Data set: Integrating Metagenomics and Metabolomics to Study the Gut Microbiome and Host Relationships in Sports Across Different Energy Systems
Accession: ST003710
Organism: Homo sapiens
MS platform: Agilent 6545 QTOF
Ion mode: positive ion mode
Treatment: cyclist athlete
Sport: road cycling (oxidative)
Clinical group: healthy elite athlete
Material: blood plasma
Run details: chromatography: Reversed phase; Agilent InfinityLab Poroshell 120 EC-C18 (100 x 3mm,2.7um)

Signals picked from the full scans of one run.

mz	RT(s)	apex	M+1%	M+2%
209.012	754	3.3e3	-	-
341.267	754	2.8e3	-	-
443.205	754	2.7e3	-	-
327.197	754	2.4e3	-	-
226.043	754	1.9e3	-	-
150.047	754	1.4e3	-	-
128.951	754	1.3e3	-	-
349.294	754	1.2e3	-	-
324.364	754	3.1e3	-	-
403.796	754	1.8e3	-	-
55.935	754	1.5e3	-	-
302.020	755	3.3e3	-	-
222.113	756	1.7e3	-	-
479.334	756	1.2e3	-	-
508.377	757	7.3e3	-	-
590.384	757	7.1e3	35	-
360.364	757	5.0e3	-	-
772.618	757	4.7e3	-	-
756.590	757	4.2e3	-	-
718.568	757	3.7e3	-	-
809.646	757	3.3e3	-	-
746.571	757	3.1e3	47	-
157.013	757	2.9e3	-	-
399.178	757	2.5e3	-	-
150.040	757	2.1e3	-	-
132.102	757	1.4e3	-	-
426.359	757	1.3e3	-	-
89.940	757	1.3e3	-	-
729.593	758	8.4e3	61	-
770.603	758	8.2e3	52	-
811.668	758	6.9e3	80	-
139.003	758	6.5e3	-	-
757.622	758	6.3e3	-	-
598.388	758	6.2e3	-	-
792.591	758	5.7e3	48	-
807.579	758	5.7e3	-	-
191.143	758	5.6e3	15	-
306.092	758	5.4e3	-	-
813.683	758	5.3e3	55	22
768.556	758	5.1e3	52	-
496.375	758	5.0e3	26	-
796.585	758	4.0e3	-	-
706.540	758	4.0e3	66	-
689.559	758	3.7e3	47	-
687.543	758	3.7e3	49	-
291.068	758	3.5e3	-	-
731.605	758	3.1e3	-	-
790.573	758	3.1e3	38	-
719.571	758	2.8e3	67	-
730.539	758	2.8e3	45	-
165.092	758	2.4e3	-	-
833.588	758	2.4e3	-	-
820.619	758	2.3e3	-	-
799.669	758	2.2e3	70	-
798.600	758	2.1e3	48	-
68.997	758	1.9e3	-	-
510.380	758	1.8e3	-	-
715.575	758	1.7e3	74	-
771.639	758	1.7e3	-	-
838.630	758	1.7e3	54	-
701.561	758	1.6e3	-	-
822.639	758	1.4e3	-	-
807.633	758	1.4e3	-	-
725.559	758	1.2e3	-	-
506.361	759	5.1e3	32	-
395.277	759	3.8e3	-	-
788.665	759	3.2e3	32	-
770.569	759	2.8e3	-	-
718.577	759	2.6e3	-	-
209.154	759	2.0e3	-	-
125.000	759	1.6e3	-	-
818.606	759	1.4e3	76	-
745.557	759	1.3e3	-	-
102.954	760	1.7e3	-	-
315.196	760	1.7e3	-	-
301.217	761	4.7e3	-	-
540.428	761	2.4e3	-	-
416.371	761	2.1e3	-	-
372.348	761	1.6e3	-	-
613.451	761	1.5e3	-	-
797.529	761	1.2e3	-	-
546.375	762	2.5e3	65	-
658.477	762	1.7e3	-	-
515.848	762	1.2e3	-	-
524.864	763	1.6e3	-	-
744.550	763	1.3e3	-	-
536.372	764	7.5e3	-	-
524.367	764	5.9e3	-	-
569.428	764	2.7e3	-	-
614.449	764	2.0e3	-	-
272.261	764	1.3e3	-	-
525.398	765	2.8e3	-	-
141.114	765	1.5e3	-	-
243.006	765	1.3e3	-	-
502.348	766	4.8e3	47	-
380.336	766	3.0e3	-	-
493.835	766	2.0e3	48	-
363.311	767	5.7e3	26	-
481.374	767	5.6e3	23	17
385.293	767	5.3e3	26	-
